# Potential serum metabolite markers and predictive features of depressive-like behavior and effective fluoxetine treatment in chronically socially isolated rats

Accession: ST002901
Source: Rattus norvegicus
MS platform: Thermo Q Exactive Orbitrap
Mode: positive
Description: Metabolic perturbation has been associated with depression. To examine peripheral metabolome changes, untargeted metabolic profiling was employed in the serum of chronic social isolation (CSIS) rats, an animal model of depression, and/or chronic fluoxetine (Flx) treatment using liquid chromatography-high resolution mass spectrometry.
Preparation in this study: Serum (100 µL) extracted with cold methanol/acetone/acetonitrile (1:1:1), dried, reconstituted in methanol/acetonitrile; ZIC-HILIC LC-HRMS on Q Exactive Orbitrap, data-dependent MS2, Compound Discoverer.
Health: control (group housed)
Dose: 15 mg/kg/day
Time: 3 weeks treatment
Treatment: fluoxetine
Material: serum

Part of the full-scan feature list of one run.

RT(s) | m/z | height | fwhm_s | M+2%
56 | 179.143 | 1.6e5 | 13 | -
56 | 137.096 | 1.3e5 | 20 | -
56 | 353.232 | 1.3e5 | 17 | -
56 | 139.075 | 1.2e5 | 20 | -
56 | 331.190 | 1.2e5 | 20 | -
56 | 197.117 | 1.2e5 | 20 | -
56 | 166.042 | 1.1e5 | 20 | -
56 | 200.164 | 1.0e5 | 24 | -
56 | 125.015 | 9.7e4 | 24 | -
56 | 820.737 | 8.6e4 | 17 | -
56 | 391.341 | 8.1e4 | 17 | -
60 | 183.101 | 1.5e6 | 13 | -
60 | 235.169 | 4.0e5 | 13 | -
60 | 123.080 | 3.7e5 | 13 | -
60 | 391.283 | 3.4e5 | 20 | -
60 | 168.102 | 2.8e5 | 13 | -
60 | 177.091 | 2.4e5 | 17 | -
60 | 311.221 | 2.3e5 | 17 | -
60 | 237.185 | 2.2e5 | 10 | -
60 | 219.174 | 2.0e5 | 13 | -
60 | 194.117 | 1.9e5 | 20 | -
60 | 251.185 | 1.2e5 | 20 | -
60 | 167.106 | 1.2e5 | 24 | -
60 | 373.200 | 1.1e5 | 13 | -
60 | 171.138 | 8.0e4 | 24 | -
60 | 85.067 | 5.1e4 | 60 | -
63 | 195.122 | 1.5e6 | 10 | -
63 | 60.045 | 1.3e6 | 13 | -
63 | 84.057 | 1.0e6 | 24 | -
63 | 300.201 | 9.6e5 | 13 | -
63 | 114.091 | 8.2e5 | 17 | -
63 | 130.065 | 8.0e5 | 20 | -
63 | 344.227 | 7.4e5 | 20 | -
63 | 83.063 | 6.6e5 | 35 | -
63 | 83.063 | 6.4e5 | 13 | -
63 | 61.040 | 6.3e5 | 13 | -
63 | 132.102 | 6.3e5 | 68 | -
63 | 874.781 | 5.5e5 | 20 | -
63 | 106.065 | 4.9e5 | 10 | -
63 | 848.765 | 4.5e5 | 17 | -
63 | 83.064 | 3.7e5 | 20 | -
63 | 226.143 | 3.5e5 | 10 | -
63 | 139.112 | 3.3e5 | 20 | -
63 | 83.050 | 2.9e5 | 20 | -
63 | 67.042 | 2.5e5 | 38 | -
63 | 125.096 | 2.4e5 | 13 | -
63 | 83.056 | 2.3e5 | 13 | -
63 | 156.102 | 2.3e5 | 10 | -
63 | 212.128 | 1.9e5 | 13 | -
63 | 101.071 | 1.8e5 | 20 | -
63 | 224.128 | 1.7e5 | 20 | -
63 | 83.065 | 1.6e5 | 17 | -
63 | 128.107 | 1.2e5 | 24 | -
63 | 822.751 | 1.2e5 | 20 | -
63 | 269.138 | 1.2e5 | 10 | -
63 | 102.055 | 1.1e5 | 17 | -
63 | 83.055 | 9.9e4 | 24 | -
63 | 196.096 | 9.6e4 | 14 | -
66 | 876.796 | 5.0e5 | 20 | -
66 | 342.336 | 4.6e5 | 14 | -
66 | 208.133 | 4.4e5 | 14 | -
66 | 86.096 | 4.3e5 | 14 | -
66 | 850.781 | 3.6e5 | 24 | -
66 | 170.117 | 2.5e5 | 14 | -
66 | 151.096 | 2.5e5 | 10 | -
66 | 627.533 | 2.4e5 | 20 | -
66 | 366.336 | 2.2e5 | 24 | -
66 | 206.117 | 1.6e5 | 10 | -
66 | 196.133 | 1.5e5 | 27 | -
66 | 250.180 | 1.5e5 | 14 | -
66 | 160.075 | 1.5e5 | 10 | -
66 | 168.123 | 1.4e5 | 10 | -
66 | 83.067 | 1.1e5 | 34 | -
66 | 192.105 | 1.1e5 | 10 | -
66 | 236.164 | 7.6e4 | 14 | -
66 | 296.135 | 6.0e4 | 14 | -
70 | 223.169 | 5.6e5 | 10 | -
70 | 169.133 | 3.6e5 | 11 | -
70 | 192.138 | 3.2e5 | 10 | -
70 | 137.071 | 2.2e5 | 14 | -
70 | 153.066 | 1.9e5 | 11 | -
70 | 108.081 | 9.9e4 | 11 | -
70 | 388.132 | 4.8e4 | 14 | -
73 | 301.215 | 6.4e5 | 14 | -
73 | 123.055 | 6.0e5 | 11 | -
73 | 150.091 | 1.3e5 | 17 | -
73 | 130.061 | 7.6e4 | 17 | -
77 | 183.101 | 7.5e5 | 14 | -
77 | 111.055 | 2.3e5 | 14 | -
77 | 151.086 | 1.5e5 | 17 | -
77 | 158.096 | 1.2e5 | 24 | -
77 | 205.097 | 7.3e4 | 14 | -
80 | 335.221 | 4.3e5 | 14 | -
80 | 184.075 | 2.5e5 | 28 | -
80 | 155.070 | 1.9e5 | 14 | -
80 | 228.159 | 1.3e5 | 14 | -
80 | 166.050 | 1.2e5 | 14 | -
80 | 353.231 | 1.0e5 | 20 | -
84 | 166.086 | 1.5e6 | 14 | -
84 | 351.215 | 1.2e6 | 17 | -
84 | 120.081 | 1.1e6 | 10 | -
84 | 196.096 | 9.1e5 | 20 | -
84 | 200.128 | 6.7e5 | 20 | -
84 | 223.051 | 6.2e5 | 17 | -
84 | 235.169 | 5.2e5 | 14 | -
84 | 270.169 | 4.3e5 | 14 | -
84 | 214.143 | 4.1e5 | 17 | -
84 | 154.050 | 3.6e5 | 10 | -
84 | 333.205 | 3.4e5 | 14 | -
84 | 212.128 | 3.2e5 | 20 | -
84 | 317.210 | 3.1e5 | 14 | -
84 | 296.185 | 3.0e5 | 17 | -
84 | 190.086 | 2.7e5 | 10 | -
84 | 154.086 | 2.6e5 | 14 | -
84 | 205.041 | 2.6e5 | 17 | -
84 | 341.210 | 2.5e5 | 14 | -
84 | 177.046 | 2.4e5 | 31 | -
84 | 180.101 | 2.2e5 | 20 | -
84 | 222.112 | 2.2e5 | 14 | -
84 | 371.257 | 2.2e5 | 23 | -
84 | 168.101 | 2.1e5 | 14 | -
84 | 225.049 | 2.1e5 | 27 | -
84 | 255.112 | 2.0e5 | 20 | -
84 | 228.122 | 1.9e5 | 17 | -
84 | 226.107 | 1.9e5 | 17 | -
84 | 267.170 | 1.8e5 | 14 | -
84 | 242.138 | 1.8e5 | 14 | -
84 | 224.128 | 1.8e5 | 14 | -
84 | 144.080 | 1.7e5 | 14 | -
84 | 144.065 | 1.7e5 | 23 | -
84 | 372.216 | 1.7e5 | 14 | -
84 | 165.091 | 1.7e5 | 14 | -
84 | 122.096 | 1.6e5 | 31 | -
84 | 466.351 | 1.5e5 | 17 | -
84 | 219.174 | 1.4e5 | 10 | -
84 | 140.070 | 1.3e5 | 23 | -
84 | 209.117 | 1.2e5 | 17 | -
84 | 161.132 | 1.0e5 | 14 | -
84 | 266.138 | 9.8e4 | 40 | -
84 | 121.065 | 9.5e4 | 27 | -
84 | 155.118 | 8.8e4 | 17 | -
84 | 109.101 | 8.6e4 | 14 | -
84 | 192.101 | 7.1e4 | 30 | -
84 | 272.185 | 6.5e4 | 21 | -
84 | 181.085 | 5.3e4 | 23 | -
87 | 140.107 | 8.4e5 | 13 | -
87 | 195.122 | 5.9e5 | 17 | -
87 | 151.096 | 4.5e5 | 20 | -
87 | 563.264 | 3.9e5 | 10 | -
87 | 158.117 | 2.8e5 | 20 | -
87 | 168.123 | 2.5e5 | 14 | -
87 | 184.096 | 1.9e5 | 13 | -
87 | 214.107 | 1.4e5 | 20 | -
87 | 251.185 | 1.3e5 | 14 | -
87 | 117.070 | 1.3e5 | 20 | -
87 | 187.078 | 1.2e5 | 17 | -
87 | 369.226 | 7.8e4 | 27 | -
90 | 239.148 | 1.4e6 | 13 | -
90 | 297.144 | 6.7e5 | 13 | -
90 | 226.143 | 5.4e5 | 16 | -
90 | 204.123 | 9.4e4 | 13 | -
90 | 147.983 | 3.2e4 | 57 | -
90 | 81.047 | 3.2e4 | 29 | -
93 | 344.227 | 1.5e6 | 16 | -
93 | 89.071 | 1.4e6 | 13 | -
93 | 124.039 | 9.5e5 | 10 | -
93 | 60.045 | 9.5e5 | 33 | -
93 | 146.081 | 8.1e5 | 13 | -
93 | 164.070 | 6.7e5 | 16 | -
93 | 86.060 | 6.5e5 | 16 | -
93 | 119.060 | 6.1e5 | 13 | -
93 | 120.044 | 5.9e5 | 10 | -
93 | 172.096 | 5.9e5 | 13 | -
93 | 186.112 | 5.4e5 | 20 | -
93 | 158.081 | 5.1e5 | 13 | -
93 | 220.096 | 5.1e5 | 16 | -
93 | 147.063 | 4.7e5 | 13 | -
93 | 209.091 | 4.4e5 | 13 | -
93 | 198.112 | 3.7e5 | 20 | -
93 | 137.071 | 3.6e5 | 13 | -
93 | 152.070 | 3.5e5 | 13 | -
93 | 136.075 | 3.1e5 | 13 | -
93 | 367.210 | 3.1e5 | 10 | -
93 | 144.102 | 2.7e5 | 13 | -
93 | 125.096 | 2.7e5 | 13 | -
93 | 124.075 | 2.4e5 | 13 | -
93 | 206.117 | 2.3e5 | 26 | -
93 | 191.081 | 2.2e5 | 20 | -
93 | 101.071 | 2.0e5 | 56 | -
93 | 188.091 | 1.9e5 | 10 | -
93 | 130.050 | 1.9e5 | 16 | -
93 | 188.070 | 1.9e5 | 20 | -
93 | 274.164 | 1.7e5 | 20 | -
93 | 142.086 | 1.6e5 | 13 | -
93 | 112.075 | 1.6e5 | 13 | -
93 | 125.071 | 1.5e5 | 20 | -
93 | 183.112 | 1.4e5 | 26 | -
93 | 155.081 | 1.4e5 | 13 | -
93 | 251.138 | 1.4e5 | 20 | -
93 | 181.097 | 1.3e5 | 16 | -
